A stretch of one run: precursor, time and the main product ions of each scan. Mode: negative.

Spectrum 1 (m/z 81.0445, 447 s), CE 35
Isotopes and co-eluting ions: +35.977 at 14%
peak_mz|Int. %
57.0671|0.6
64.0181|5.2
65.0133|17.5
75.9110|0.6
81.0446|100.0

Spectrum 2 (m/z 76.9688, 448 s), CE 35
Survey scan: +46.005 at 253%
peak_mz|Int. %
59.9661|3.4
59.9841|5.9
76.9688|100.0

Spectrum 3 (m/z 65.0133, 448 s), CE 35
peak_mz|Int. %
64.0055|2.1
64.9691|1.0
65.0133|100.0

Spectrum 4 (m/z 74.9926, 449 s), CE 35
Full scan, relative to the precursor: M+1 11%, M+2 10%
peak_mz|Int. %
59.9661|2.3
72.9345|0.5
74.9926|100.0

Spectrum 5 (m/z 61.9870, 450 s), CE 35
peak_mz|Int. %
61.9872|100.0
61.9952|14.0

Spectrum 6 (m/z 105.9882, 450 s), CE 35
peak_mz|Int. %
59.9953|40.3
64.0181|78.2
65.0133|100.0
79.0290|5.1
105.9883|5.8

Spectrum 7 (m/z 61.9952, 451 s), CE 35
peak_mz|Int. %
61.9871|100.0
61.9951|13.6

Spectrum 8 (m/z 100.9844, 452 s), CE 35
peak_mz|Int. %
55.0177|4.2
57.0334|100.0
73.0283|11.6
83.0126|7.1

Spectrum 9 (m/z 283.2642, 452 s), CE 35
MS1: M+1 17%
peak_mz|Int. %
61.9872|0.9
101.0232|0.6
176.9316|0.5
242.9040|1.8
283.2642|100.0

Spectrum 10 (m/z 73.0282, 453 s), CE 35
peak_mz|Int. %
72.9920|0.9
73.0283|100.0

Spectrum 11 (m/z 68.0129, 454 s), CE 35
peak_mz|Int. %
50.0024|38.1
65.9973|3.4
68.0130|100.0

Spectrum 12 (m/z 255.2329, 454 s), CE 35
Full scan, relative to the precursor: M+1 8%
peak_mz|Int. %
254.9195|0.6
255.2329|100.0

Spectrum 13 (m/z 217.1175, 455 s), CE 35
peak_mz|Int. %
61.9871|93.5
82.0397|42.5
132.9994|100.0
145.0119|75.4
153.9738|40.0
176.9895|65.0
190.0726|45.0
204.7808|37.8

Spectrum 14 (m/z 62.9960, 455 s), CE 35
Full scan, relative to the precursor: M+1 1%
peak_mz|Int. %
62.9962|100.0

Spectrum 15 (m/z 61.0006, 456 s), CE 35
peak_mz|Int. %
60.9919|100.0

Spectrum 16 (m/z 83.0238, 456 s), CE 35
peak_mz|Int. %
55.0177|16.1
65.0132|0.7
68.0004|0.6
71.0127|2.2
83.0238|100.0

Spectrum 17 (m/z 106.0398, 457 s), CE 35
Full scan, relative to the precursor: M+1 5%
peak_mz|Int. %
59.9953|2.1
64.0181|11.3
65.0133|14.2
79.0290|0.6
106.0399|100.0

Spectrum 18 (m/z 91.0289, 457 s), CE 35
peak_mz|Int. %
50.0024|20.1
53.0351|0.9
59.8874|0.8
59.9660|1.8
64.0056|1.0
64.0180|5.4
65.0133|1.9
66.0168|0.9
66.0706|0.8
70.0307|1.0
73.9577|0.9
74.9896|14.7
75.9610|2.2
88.8902|0.9
91.0290|100.0

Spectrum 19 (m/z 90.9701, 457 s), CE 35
peak_mz|Int. %
50.0024|32.9
59.9661|3.5
64.0181|6.7
72.8837|1.5
74.9896|27.4
75.9610|3.0
90.9701|100.0

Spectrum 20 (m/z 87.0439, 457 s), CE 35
peak_mz|Int. %
50.8715|3.4
69.8746|4.4
79.3635|3.9
87.0440|100.0

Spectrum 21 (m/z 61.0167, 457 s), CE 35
peak_mz|Int. %
60.9919|100.0

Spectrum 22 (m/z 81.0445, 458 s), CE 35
peak_mz|Int. %
64.0180|5.2
65.0133|20.2
81.0446|100.0

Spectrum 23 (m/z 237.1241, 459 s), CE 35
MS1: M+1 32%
peak_mz|Int. %
52.0624|1.0
61.9871|1.3
69.9035|1.1
69.9058|1.3
73.0154|1.0
76.9901|1.5
133.9370|0.9
144.0553|0.9
144.8814|1.0
183.0672|1.4
189.0856|0.9
193.1342|6.8
210.0780|1.6
218.2679|3.5
223.1764|1.0
237.1243|100.0

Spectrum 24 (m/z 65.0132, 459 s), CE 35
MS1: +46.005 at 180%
peak_mz|Int. %
64.0055|2.0
64.9691|1.1
65.0133|100.0

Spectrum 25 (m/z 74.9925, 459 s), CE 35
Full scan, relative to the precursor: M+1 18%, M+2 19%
peak_mz|Int. %
59.9661|1.9
74.9926|100.0

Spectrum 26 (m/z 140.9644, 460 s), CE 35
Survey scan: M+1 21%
peak_mz|Int. %
63.9612|9.5
74.9926|100.0
115.0240|19.7

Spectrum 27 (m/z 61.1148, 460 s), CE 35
peak_mz|Int. %
60.9919|100.0

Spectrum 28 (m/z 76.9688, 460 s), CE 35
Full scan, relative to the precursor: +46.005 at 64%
peak_mz|Int. %
59.9661|3.4
59.9841|5.1
76.9688|100.0

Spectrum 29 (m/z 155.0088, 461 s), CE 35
peak_mz|Int. %
92.0494|20.7
111.0188|100.0

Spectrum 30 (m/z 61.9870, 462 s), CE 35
peak_mz|Int. %
61.9872|100.0

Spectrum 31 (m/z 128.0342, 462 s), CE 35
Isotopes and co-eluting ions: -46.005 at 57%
peak_mz|Int. %
67.0966|1.9
73.0023|1.6
73.0062|1.7
79.9560|5.3
82.0286|2.4
94.1220|2.1
96.0100|1.7
104.9422|1.7
128.0343|100.0

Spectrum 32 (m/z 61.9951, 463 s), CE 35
peak_mz|Int. %
61.9871|100.0
61.9951|13.4

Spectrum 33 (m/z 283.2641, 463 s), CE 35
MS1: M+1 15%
peak_mz|Int. %
61.9871|0.8
219.5955|1.3
244.9261|0.5
283.2643|100.0

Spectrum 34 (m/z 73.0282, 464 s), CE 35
peak_mz|Int. %
72.9919|1.5
73.0283|100.0

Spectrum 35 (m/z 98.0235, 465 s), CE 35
peak_mz|Int. %
70.0287|7.9
72.9819|3.2
76.0978|3.4
98.0236|100.0

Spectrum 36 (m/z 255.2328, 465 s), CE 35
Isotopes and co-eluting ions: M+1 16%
peak_mz|Int. %
219.1043|0.9
255.2328|100.0

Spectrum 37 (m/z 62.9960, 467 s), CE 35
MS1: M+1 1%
peak_mz|Int. %
60.9919|0.6
62.9961|100.0

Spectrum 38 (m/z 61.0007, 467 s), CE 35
peak_mz|Int. %
60.9919|100.0

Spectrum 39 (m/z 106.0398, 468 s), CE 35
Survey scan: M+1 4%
peak_mz|Int. %
59.9953|7.1
64.0180|10.7
65.0133|14.6
79.0290|0.9
103.9190|0.8
106.0399|100.0

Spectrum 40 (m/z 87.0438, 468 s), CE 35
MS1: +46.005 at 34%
peak_mz|Int. %
50.2164|3.8
57.3149|3.8
57.7803|3.5
58.4589|3.9
61.7562|4.9
66.8781|4.2
66.9340|4.3
69.7662|4.9
72.6303|3.7
72.6518|4.3
72.7917|4.4
85.3035|4.1
87.0439|100.0

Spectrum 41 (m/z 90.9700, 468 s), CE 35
peak_mz|Int. %
50.0024|37.4
59.9661|3.6
64.0055|1.3
64.0181|7.8
65.0133|3.6
74.9896|18.4
75.8901|1.1
75.9610|3.2
80.8906|1.2
90.9701|100.0

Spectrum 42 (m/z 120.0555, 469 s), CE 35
peak_mz|Int. %
61.9871|7.2
62.0224|1.0
65.0132|2.9
70.0637|1.2
79.0289|3.2
94.9917|2.1
105.0319|1.4
120.0556|100.0

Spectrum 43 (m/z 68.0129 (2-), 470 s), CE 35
peak_mz|Int. %
50.0024|35.3
65.9973|2.0
68.0130|100.0
78.0308|1.1

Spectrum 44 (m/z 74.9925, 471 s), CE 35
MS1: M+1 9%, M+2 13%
peak_mz|Int. %
59.9661|1.4
74.9926|100.0

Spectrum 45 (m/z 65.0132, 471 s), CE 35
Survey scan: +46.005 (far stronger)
peak_mz|Int. %
64.0055|2.3
64.9691|0.9
65.0133|100.0

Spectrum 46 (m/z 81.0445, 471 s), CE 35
peak_mz|Int. %
64.0180|4.7
65.0133|18.1
72.9815|0.6
81.0446|100.0

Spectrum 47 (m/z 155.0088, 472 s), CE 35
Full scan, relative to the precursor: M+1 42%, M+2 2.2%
peak_mz|Int. %
111.0189|100.0

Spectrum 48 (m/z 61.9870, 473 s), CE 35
peak_mz|Int. %
61.9872|100.0
61.9951|14.5

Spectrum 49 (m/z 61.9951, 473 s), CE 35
peak_mz|Int. %
61.9871|100.0
61.9951|13.9

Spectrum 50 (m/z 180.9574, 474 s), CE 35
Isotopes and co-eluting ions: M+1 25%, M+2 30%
peak_mz|Int. %
74.9926|100.0
80.9157|6.4
140.9647|41.9
141.0033|5.9
156.9811|4.2
158.9754|16.0
180.9578|4.7

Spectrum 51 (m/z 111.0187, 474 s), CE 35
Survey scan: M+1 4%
peak_mz|Int. %
61.9087|0.8
67.0290|3.9
68.0130|1.8
104.9890|0.8
111.0188|100.0

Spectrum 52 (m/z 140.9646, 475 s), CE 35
peak_mz|Int. %
63.9612|10.0
74.9926|100.0
115.0239|16.0

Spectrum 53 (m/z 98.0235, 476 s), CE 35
peak_mz|Int. %
59.9003|3.0
70.0286|8.2
72.9353|3.2
95.9788|3.5
98.0235|100.0

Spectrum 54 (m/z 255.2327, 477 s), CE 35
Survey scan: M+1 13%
peak_mz|Int. %
111.0188|0.6
210.9157|1.4
219.9135|0.5
255.2329|100.0

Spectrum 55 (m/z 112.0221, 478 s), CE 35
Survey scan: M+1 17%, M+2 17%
peak_mz|Int. %
53.0561|1.8
66.9986|2.0
68.0323|2.2
68.9944|3.1
112.0222|100.0

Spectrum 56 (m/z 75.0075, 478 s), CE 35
peak_mz|Int. %
59.9661|100.0

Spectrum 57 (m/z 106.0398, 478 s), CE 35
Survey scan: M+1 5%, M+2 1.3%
peak_mz|Int. %
59.9953|5.2
64.0180|11.6
65.0133|13.5
79.0290|1.0
103.9191|0.7
106.0399|100.0

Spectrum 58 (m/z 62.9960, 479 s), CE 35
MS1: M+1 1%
peak_mz|Int. %
62.9961|100.0

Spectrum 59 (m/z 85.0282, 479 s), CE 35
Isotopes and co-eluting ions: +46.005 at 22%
peak_mz|Int. %
55.0177|22.2
57.0334|38.1
61.8997|1.9
71.0126|2.3
85.0283|100.0

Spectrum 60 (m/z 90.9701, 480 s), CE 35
peak_mz|Int. %
50.0024|35.8
59.9661|3.3
64.0055|1.9
64.0181|7.3
65.0133|2.9
74.9896|20.8
75.9611|3.4
90.9702|100.0

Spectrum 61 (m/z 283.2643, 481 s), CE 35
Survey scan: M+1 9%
peak_mz|Int. %
216.9839|0.8
283.2642|100.0

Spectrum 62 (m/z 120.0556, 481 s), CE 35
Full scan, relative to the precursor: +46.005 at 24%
peak_mz|Int. %
52.0120|1.1
61.9872|6.3
65.0133|3.6
67.0175|1.0
67.0842|1.0
79.0289|5.8
106.0397|0.9
120.0556|100.0

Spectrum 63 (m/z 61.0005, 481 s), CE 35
peak_mz|Int. %
60.9919|100.0

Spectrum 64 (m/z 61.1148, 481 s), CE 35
peak_mz|Int. %
60.9919|100.0

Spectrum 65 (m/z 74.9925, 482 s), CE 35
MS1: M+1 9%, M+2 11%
peak_mz|Int. %
59.9661|1.1
74.9925|100.0

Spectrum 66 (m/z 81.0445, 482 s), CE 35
peak_mz|Int. %
64.0181|5.3
65.0133|18.1
66.8858|0.9
77.9288|0.7
81.0446|100.0

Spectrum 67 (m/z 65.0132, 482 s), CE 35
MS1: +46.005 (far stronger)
peak_mz|Int. %
64.0054|2.4
64.9690|0.7
65.0133|100.0

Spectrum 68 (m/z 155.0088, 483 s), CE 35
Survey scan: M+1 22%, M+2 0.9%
peak_mz|Int. %
111.0188|100.0

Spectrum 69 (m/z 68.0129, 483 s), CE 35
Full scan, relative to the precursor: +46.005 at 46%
peak_mz|Int. %
50.0024|38.4
65.9974|4.6
68.0130|100.0

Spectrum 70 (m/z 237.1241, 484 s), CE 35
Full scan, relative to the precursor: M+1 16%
peak_mz|Int. %
55.0513|1.4
183.0678|1.3
193.1341|4.5
195.0677|1.4
196.0628|1.3
210.0780|3.2
212.0532|1.1
217.8755|6.5
237.1242|100.0

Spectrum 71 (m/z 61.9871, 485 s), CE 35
peak_mz|Int. %
61.9872|100.0
61.9952|14.4

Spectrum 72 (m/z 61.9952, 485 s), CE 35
peak_mz|Int. %
61.9872|100.0
61.9951|14.4

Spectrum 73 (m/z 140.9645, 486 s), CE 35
peak_mz|Int. %
63.9612|7.1
74.9926|100.0
115.0240|6.9

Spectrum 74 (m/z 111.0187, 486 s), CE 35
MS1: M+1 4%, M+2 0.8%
peak_mz|Int. %
54.0538|0.9
61.9697|1.0
67.0290|2.2
68.0129|1.7
70.9490|1.0
71.9988|0.8
111.0188|100.0

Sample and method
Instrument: Q Exactive
Preparation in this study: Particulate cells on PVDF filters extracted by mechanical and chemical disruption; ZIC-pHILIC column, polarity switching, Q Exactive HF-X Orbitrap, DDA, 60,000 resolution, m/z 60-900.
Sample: material: standard mix of compounds in water; run type: standard; method: HILIC negative mode DDA; sample source: Standards; chromatography: HILIC; SeQuant ZIC- pHILIC (150 x 2.1mm,5um)
Project: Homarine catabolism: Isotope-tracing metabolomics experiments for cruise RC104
